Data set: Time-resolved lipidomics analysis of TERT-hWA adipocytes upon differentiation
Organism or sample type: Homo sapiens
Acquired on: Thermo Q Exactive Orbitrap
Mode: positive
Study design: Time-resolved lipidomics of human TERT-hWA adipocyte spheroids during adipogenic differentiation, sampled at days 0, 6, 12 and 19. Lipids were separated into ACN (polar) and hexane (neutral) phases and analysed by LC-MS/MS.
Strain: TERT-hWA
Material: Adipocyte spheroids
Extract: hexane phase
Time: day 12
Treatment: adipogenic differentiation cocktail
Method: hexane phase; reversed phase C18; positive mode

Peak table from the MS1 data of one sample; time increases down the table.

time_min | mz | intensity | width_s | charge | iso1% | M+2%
4.45 | 360.851 | 2.6e4 | 40 | - | - | -
4.49 | 504.324 | 4.1e5 | 8 | - | - | -
4.49 | 459.267 | 2.7e5 | 8 | 1 | 29 | -
4.49 | 476.293 | 2.2e5 | 8 | - | - | -
4.49 | 355.227 | 1.9e5 | 11 | 1 | 26 | -
4.49 | 498.278 | 4.1e4 | 113 | - | - | -
4.49 | 505.350 | 2.7e4 | 13 | - | - | -
4.49 | 429.844 | 2.1e4 | 13 | - | - | -
4.53 | 425.306 | 2.3e5 | 8 | 1 | 27 | -
4.53 | 470.364 | 1.1e5 | 11 | - | - | -
4.53 | 513.388 | 8.1e4 | 32 | 2 | 63 | -
4.53 | 416.813 | 3.8e4 | 199 | - | - | -
4.53 | 528.771 | 2.9e4 | 45 | - | - | -
4.53 | 266.139 | 2.3e4 | 40 | - | - | -
4.53 | 266.850 | 2.3e4 | 34 | - | - | -
4.53 | 500.396 | 2.2e4 | 16 | - | - | -
4.58 | 315.045 | 1.5e5 | 11 | - | - | -
4.58 | 317.042 | 1.1e5 | 11 | - | - | -
4.58 | 347.316 | 8.5e4 | 16 | - | - | -
4.58 | 491.375 | 7.0e4 | 40 | 2 | 79 | -
4.58 | 385.235 | 6.5e4 | 53 | - | - | -
4.58 | 393.377 | 4.2e4 | 62 | - | - | -
4.62 | 409.314 | 4.8e4 | 80 | - | - | -
4.67 | 393.290 | 1.6e5 | 29 | - | - | -
4.67 | 429.406 | 1.4e5 | 110 | 1 | 29 | -
4.67 | 431.385 | 1.0e5 | 16 | - | - | -
4.67 | 469.362 | 5.3e4 | 48 | 2 | 56 | -
4.67 | 338.342 | 5.1e4 | 99 | - | - | -
4.67 | 480.390 | 2.8e4 | 13 | - | - | -
4.67 | 278.269 | 2.6e4 | 50 | - | - | -
4.67 | 293.173 | 2.3e4 | 59 | - | - | -
4.71 | 348.348 | 2.1e5 | 26 | 1 | 22 | -
4.71 | 303.290 | 1.8e5 | 26 | 1 | 19 | -
4.71 | 325.271 | 5.1e4 | 40 | - | - | -
4.71 | 370.129 | 2.5e4 | 43 | - | - | -
4.75 | 353.248 | 2.8e5 | 11 | 1 | 29 | -
4.75 | 374.222 | 2.7e5 | 16 | 1 | 25 | -
4.75 | 352.240 | 2.6e5 | 11 | - | - | -
4.75 | 390.196 | 1.8e5 | 13 | 1 | 30 | -
4.75 | 397.298 | 7.5e4 | 11 | - | - | -
4.75 | 415.249 | 7.2e4 | 13 | - | - | -
4.75 | 339.326 | 3.2e4 | 40 | - | - | -
4.75 | 346.010 | 2.2e4 | 64 | - | - | -
4.80 | 832.636 | 3.9e4 | 32 | - | - | -
4.80 | 444.288 | 3.3e4 | 86 | - | - | -
4.80 | 488.395 | 2.9e4 | 18 | - | - | -
4.80 | 566.816 | 2.2e4 | 27 | - | - | -
4.80 | 294.228 | 2.2e4 | 29 | - | - | -
4.80 | 432.241 | 2.0e4 | 13 | - | - | -
4.84 | 472.379 | 1.7e5 | 13 | 1 | 33 | -
4.84 | 371.258 | 6.3e4 | 11 | - | - | -
4.84 | 479.385 | 2.5e4 | 24 | - | - | -
4.89 | 902.395 | 4.0e5 | 8 | 1 | 57 | -
4.89 | 930.427 | 3.1e5 | 8 | 1 | 62 | -
4.89 | 788.610 | 4.6e4 | 35 | - | - | -
4.89 | 421.293 | 4.5e4 | 11 | - | - | -
4.89 | 287.155 | 3.9e4 | 261 | - | - | -
4.89 | 418.810 | 3.0e4 | 75 | - | - | -
4.89 | 450.380 | 2.9e4 | 38 | - | - | -
4.89 | 432.281 | 2.0e4 | 21 | - | - | -
4.93 | 363.253 | 1.9e5 | 37 | 1 | 20 | -
4.93 | 356.280 | 1.2e5 | 62 | - | - | -
4.93 | 386.327 | 6.5e4 | 11 | - | - | -
4.93 | 744.584 | 4.9e4 | 19 | - | - | -
4.93 | 288.181 | 3.4e4 | 61 | - | - | -
4.93 | 361.331 | 3.0e4 | 16 | - | - | -
4.93 | 254.196 | 2.2e4 | 32 | - | - | -
4.93 | 356.316 | 2.2e4 | 56 | - | - | -
4.97 | 927.503 | 6.8e4 | 43 | 1 | 56 | -
4.97 | 519.372 | 6.3e4 | 22 | - | - | -
4.97 | 334.837 | 4.5e4 | 191 | - | - | -
4.97 | 703.509 | 3.4e4 | 43 | - | - | -
4.97 | 766.525 | 2.9e4 | 37 | - | - | -
4.97 | 460.784 | 2.6e4 | 64 | - | - | -
5.02 | 431.385 | 2.5e5 | 14 | 1 | 24 | -
5.02 | 425.306 | 1.5e5 | 11 | - | - | -
5.02 | 406.330 | 1.3e5 | 91 | 1 | 31 | -
5.02 | 384.348 | 1.2e5 | 105 | 1 | 28 | -
5.02 | 368.883 | 7.7e4 | 118 | - | - | -
5.02 | 348.825 | 5.2e4 | 234 | - | - | -
5.02 | 328.012 | 4.9e4 | 105 | - | - | -
5.02 | 700.557 | 4.6e4 | 38 | - | - | -
5.02 | 272.945 | 4.1e4 | 115 | - | - | -
5.02 | 317.115 | 4.0e4 | 88 | - | - | -
5.02 | 257.136 | 3.6e4 | 137 | - | - | -
5.07 | 415.225 | 1.4e5 | 14 | - | - | -
5.07 | 358.854 | 9.7e4 | 148 | - | - | -
5.07 | 366.243 | 8.1e4 | 14 | - | - | -
5.07 | 440.870 | 5.8e4 | 175 | - | - | -
5.07 | 447.905 | 5.1e4 | 75 | - | - | -
5.07 | 374.327 | 4.4e4 | 113 | - | - | -
5.07 | 384.384 | 3.7e4 | 70 | - | - | -
5.07 | 562.818 | 3.2e4 | 48 | - | - | -
5.07 | 955.498 | 3.1e4 | 38 | - | - | -
5.07 | 332.207 | 2.7e4 | 80 | - | - | -
5.07 | 266.139 | 2.5e4 | 22 | - | - | -
5.07 | 391.342 | 2.3e4 | 24 | - | - | -
5.11 | 474.359 | 6.6e4 | 14 | - | - | -
5.11 | 656.532 | 5.4e4 | 27 | - | - | -
5.11 | 491.312 | 3.8e4 | 22 | - | - | -
